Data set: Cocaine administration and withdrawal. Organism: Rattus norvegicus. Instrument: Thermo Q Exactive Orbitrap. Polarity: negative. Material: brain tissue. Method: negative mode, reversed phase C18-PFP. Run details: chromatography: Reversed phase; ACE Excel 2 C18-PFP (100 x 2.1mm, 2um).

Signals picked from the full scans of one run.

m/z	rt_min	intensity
713.5	2.97	7.1e3
302.2	2.97	7.1e3
748.2	2.98	6.1e3
791.3	2.98	6.0e3
778.2	2.99	6.9e3
882.4	2.99	6.7e3
716.1	2.99	1.8e4
642.4	2.99	1.3e4
810.3	2.99	7.2e3
892.7	3.00	4.0e4
737.9	3.00	3.3e4
715.7	3.00	8.5e3
504.2	3.00	6.1e3
375.2	3.01	4.7e4
773.1	3.01	3.6e4
903.6	3.01	2.0e4
287.1	3.01	1.7e4
775.2	3.01	1.7e4
777.3	3.01	1.5e4
241.1	3.01	1.3e4
271.2	3.01	1.1e4
242.2	3.01	9.8e3
759.3	3.01	9.3e3
848.6	3.01	6.9e3
750.3	3.02	2.4e4
770.4	3.02	2.4e4
377.2	3.02	2.1e4
849.7	3.02	7.3e3
934.5	3.02	7.3e3
411.1	3.02	6.5e3
397.1	3.02	1.9e4
847.0	3.02	1.9e4
338.3	3.02	8.9e3
471.2	3.03	3.7e4
465.2	3.03	1.0e4
372.1	3.03	8.8e3
336.1	3.03	6.4e3
437.1	3.03	6.2e3
253.2	3.04	1.5e4
713.4	3.04	1.5e4
143.1	3.04	9.9e3
309.1	3.06	6.4e3
241.1	3.06	9.9e3
507.4	3.06	6.6e3
880.2	3.07	3.8e4
283.2	3.07	1.9e4
373.1	3.07	1.7e4
971.1	3.07	6.4e3
970.4	3.08	1.7e4
638.9	3.08	1.2e4
305.1	3.08	1.1e4
840.8	3.08	9.0e3
819.1	3.08	8.1e3
816.4	3.08	7.7e3
473.2	3.08	6.8e3
818.1	3.08	6.6e3
591.2	3.08	6.1e3
553.1	3.09	2.9e4
348.8	3.09	1.9e4
224.1	3.09	1.5e4
470.4	3.09	1.4e4
816.0	3.09	1.2e4
555.2	3.09	1.1e4
287.1	3.09	8.2e3
575.1	3.09	8.0e3
895.4	3.09	6.5e3
841.3	3.09	6.4e3
603.3	3.09	6.2e3
363.1	3.09	6.2e3
558.6	3.09	4.3e4
739.5	3.10	1.5e4
889.1	3.10	1.5e4
494.2	3.10	7.9e3
656.2	3.10	6.0e3
666.6	3.11	2.1e4
545.1	3.11	6.1e3
803.4	3.12	6.1e3
300.1	3.13	7.1e3
594.6	3.13	6.8e3
346.2	3.13	6.6e3
228.1	3.13	4.5e4
789.9	3.13	1.7e4
470.4	3.13	1.5e4
792.0	3.13	1.5e4
793.9	3.13	9.4e3
527.0	3.13	9.4e3
468.7	3.13	9.0e3
802.6	3.13	7.1e3
754.0	3.14	4.5e4
998.7	3.14	4.5e4
507.0	3.14	4.4e4
511.0	3.14	4.2e4
619.4	3.14	3.8e4
629.9	3.14	2.4e4
756.0	3.14	2.2e4
996.8	3.14	2.2e4
628.9	3.14	1.4e4
225.1	3.14	1.4e4
777.8	3.14	1.4e4
896.0	3.14	8.4e3
819.1	3.14	6.9e3
742.9	3.14	6.2e3
752.0	3.15	4.4e4
773.8	3.15	2.6e4
484.2	3.15	1.9e4
775.9	3.15	1.7e4
771.8	3.15	1.4e4
750.0	3.15	1.4e4
795.9	3.15	1.4e4
235.2	3.15	1.1e4
585.3	3.15	1.0e4
414.2	3.15	9.8e3
787.9	3.15	8.9e3
562.4	3.15	7.3e3
626.9	3.15	7.0e3
994.9	3.15	2.0e4
702.8	3.15	1.9e4
792.8	3.15	1.6e4
795.0	3.15	1.2e4
869.6	3.15	6.7e3
586.8	3.15	6.2e3
858.6	3.16	3.4e4
701.7	3.16	1.7e4
325.9	3.16	1.2e4
700.8	3.16	1.2e4
328.0	3.16	8.9e3
744.9	3.16	6.3e3
885.7	3.16	6.1e3
717.5	3.17	1.3e4
500.2	3.17	7.6e3
763.3	3.17	6.7e3
902.1	3.17	6.3e3
458.2	3.18	1.9e4
989.2	3.18	1.0e4
932.6	3.19	6.4e3
933.6	3.19	6.2e3
970.1	3.19	6.1e3
431.2	3.19	2.2e4
361.2	3.19	9.9e3
994.5	3.19	8.4e3
712.5	3.20	7.6e3
879.5	3.20	6.3e3
922.2	3.20	6.3e3
740.1	3.21	8.9e3
974.6	3.22	2.0e4
691.4	3.22	1.0e4
751.0	3.22	9.1e3
946.5	3.22	3.8e4
968.4	3.22	1.1e4
740.7	3.22	6.5e3
488.2	3.23	1.2e4
867.2	3.23	7.8e3
285.2	3.23	7.7e3
965.2	3.24	1.3e4
772.7	3.24	7.2e3
987.9	3.24	6.8e3
951.7	3.25	1.2e4
376.1	3.25	7.6e3
772.3	3.25	6.0e3
741.9	3.26	1.3e4
951.3	3.26	8.5e3
695.1	3.27	3.8e4
458.2	3.27	1.8e4
927.6	3.27	9.1e3
320.0	3.27	8.1e3
409.3	3.27	7.7e3
967.0	3.27	7.0e3
796.3	3.27	6.7e3
927.0	3.27	1.5e4
346.2	3.27	1.2e4
823.5	3.27	6.9e3
963.5	3.27	6.3e3
675.1	3.28	3.7e4
359.1	3.28	1.5e4
944.5	3.28	9.1e3
555.6	3.28	7.5e3
801.3	3.29	2.5e4
844.7	3.29	8.4e3
390.2	3.30	1.1e4
263.0	3.31	1.6e4
745.8	3.31	1.3e4
851.5	3.31	6.1e3
322.2	3.31	8.5e3
787.3	3.32	7.3e3
333.1	3.32	6.7e3
605.2	3.33	8.3e3
987.2	3.33	7.2e3
935.9	3.33	6.8e3
558.4	3.34	1.6e4
780.5	3.34	1.4e4
243.2	3.34	1.1e4
476.3	3.34	1.1e4
708.6	3.34	1.1e4
744.7	3.34	1.0e4
240.1	3.34	6.6e3
407.2	3.34	6.2e3
719.1	3.35	1.6e4
719.8	3.35	1.6e4
986.7	3.35	1.3e4
982.2	3.35	7.8e3
980.8	3.35	7.3e3
900.1	3.35	1.5e4
670.1	3.35	8.8e3
575.5	3.35	7.1e3
864.7	3.35	6.9e3
405.3	3.36	9.7e3
350.2	3.37	2.7e4
899.4	3.37	1.8e4
304.1	3.37	1.7e4
493.3	3.37	1.3e4
899.8	3.38	2.5e4
796.7	3.38	2.0e4
911.0	3.38	8.1e3
770.5	3.38	7.5e3
431.2	3.39	3.1e4
597.3	3.39	1.0e4
409.3	3.39	9.4e3
213.0	3.39	8.2e3
460.2	3.39	1.6e4
292.2	3.39	1.2e4
727.2	3.39	7.2e3
720.7	3.40	3.6e4
540.2	3.40	1.6e4
322.2	3.40	1.1e4
931.4	3.40	9.8e3
930.5	3.40	7.7e3
390.3	3.40	7.1e3
190.0	3.40	7.0e3
609.3	3.40	6.2e3
946.2	3.41	2.3e4
488.3	3.41	1.2e4
988.2	3.41	8.9e3
987.0	3.41	8.3e3
977.1	3.41	6.3e3
946.8	3.42	2.6e4
966.2	3.42	2.4e4
956.8	3.42	1.0e4
815.1	3.42	9.8e3
825.6	3.42	9.2e3
787.9	3.42	9.1e3
487.4	3.43	6.3e3
783.0	3.44	1.8e4
324.3	3.44	1.9e4
281.2	3.44	1.7e4
818.6	3.44	1.3e4
787.4	3.44	7.6e3
774.0	3.45	1.3e4
936.9	3.46	5.0e4
925.8	3.46	3.4e4
866.7	3.46	2.4e4
979.7	3.46	1.6e4
906.3	3.46	1.5e4
924.9	3.46	1.5e4
809.6	3.46	1.3e4
994.0	3.46	1.2e4
634.4	3.46	1.2e4
982.4	3.46	9.0e3
862.0	3.46	8.8e3
989.6	3.46	7.8e3
994.5	3.46	6.9e3
824.9	3.47	2.1e4
953.1	3.47	2.0e4
381.3	3.47	1.2e4
978.2	3.47	1.1e4
948.3	3.47	8.2e3
763.7	3.47	7.1e3
923.5	3.47	6.3e3
792.0	3.48	2.3e4
597.2	3.48	9.8e3
905.0	3.48	8.7e3
665.7	3.48	7.3e3
443.4	3.48	6.1e3
386.3	3.49	1.1e4
698.5	3.49	9.5e3
996.3	3.49	8.3e3
593.9	3.49	1.0e4
699.3	3.49	7.1e3
493.4	3.49	6.4e3
995.7	3.50	1.3e4
759.5	3.50	6.7e3
848.5	3.51	1.2e4
870.4	3.51	6.8e3
871.4	3.51	6.1e3
801.7	3.52	2.0e4
195.0	3.52	9.1e3
467.1	3.52	7.4e3
964.0	3.53	2.2e4
773.8	3.53	1.3e4
239.0	3.53	6.9e3
965.2	3.54	4.9e4
619.1	3.54	4.7e4
964.4	3.54	3.8e4
872.6	3.54	1.2e4
848.7	3.54	7.3e3
708.6	3.54	1.9e4
872.8	3.54	1.8e4
654.6	3.54	1.0e4
375.1	3.54	9.9e3
415.3	3.54	8.7e3
921.9	3.55	1.8e4
586.5	3.55	1.4e4
873.5	3.55	1.2e4
377.2	3.55	1.0e4
718.9	3.55	8.6e3
586.6	3.56	2.1e4
959.0	3.56	6.2e3
782.4	3.57	1.1e4
936.9	3.57	7.5e3
344.2	3.57	6.8e3
598.3	3.58	3.1e4
997.6	3.58	2.6e4
638.7	3.58	1.3e4
903.0	3.58	1.1e4
755.7	3.58	1.0e4
611.2	3.58	8.9e3
815.1	3.58	6.5e3
959.6	3.58	6.4e3
798.9	3.59	4.9e4
375.0	3.59	1.0e4
372.2	3.59	7.3e3
639.1	3.60	2.3e4
414.2	3.60	8.0e3
926.7	3.61	1.0e4
301.1	3.61	7.4e3
487.4	3.62	2.4e4
527.1	3.62	2.3e4
457.2	3.62	1.9e4
909.0	3.62	1.6e4
857.8	3.62	1.5e4
880.2	3.62	1.1e4
927.7	3.62	9.5e3
974.1	3.62	6.5e3
582.7	3.62	6.5e3
742.3	3.63	1.2e4
865.3	3.63	1.1e4
777.1	3.63	9.0e3
473.4	3.63	7.6e3
489.4	3.63	7.6e3
618.6	3.63	6.2e3
816.4	3.63	1.9e4
805.7	3.63	1.2e4
928.6	3.63	1.1e4
838.8	3.63	7.9e3
981.1	3.63	7.6e3
794.7	3.64	4.3e4
758.2	3.64	2.3e4
995.3	3.64	9.8e3
568.6	3.65	3.5e4
758.5	3.65	3.5e4
428.3	3.65	1.3e4
796.2	3.65	9.2e3
942.6	3.66	1.1e4
734.3	3.66	9.3e3
899.6	3.66	6.3e3
828.2	3.66	6.1e3
410.3	3.67	3.4e4
243.2	3.67	7.1e3
654.0	3.68	1.2e4
871.9	3.68	9.3e3
826.1	3.68	8.4e3
986.7	3.68	6.6e3
221.0	3.68	6.2e3
915.7	3.68	4.8e4
898.7	3.68	2.1e4
903.5	3.68	1.2e4
939.8	3.68	9.4e3
933.8	3.69	3.2e4
916.3	3.69	3.2e4
669.2	3.69	9.1e3
197.1	3.69	6.3e3
729.3	3.69	6.1e3
728.6	3.70	1.8e4
405.2	3.70	1.2e4
408.3	3.70	7.0e3
985.9	3.70	6.1e3
143.1	3.71	1.7e4
944.6	3.71	9.3e3
486.4	3.71	8.2e3
694.4	3.72	4.5e4
926.1	3.72	3.8e4
969.2	3.72	2.5e4
581.2	3.72	2.5e4
745.4	3.72	1.3e4
345.2	3.72	1.1e4
430.3	3.72	6.2e3
993.8	3.73	1.8e4
790.2	3.73	6.7e3
777.7	3.73	3.0e4
621.8	3.73	1.3e4
879.3	3.73	9.9e3
777.4	3.74	1.9e4
917.4	3.74	6.2e3
257.2	3.75	4.5e4
806.2	3.75	1.3e4
283.2	3.75	8.5e3
915.9	3.75	7.4e3
997.8	3.76	4.1e4
751.5	3.77	2.1e4
601.1	3.77	1.2e4
957.0	3.77	7.7e3
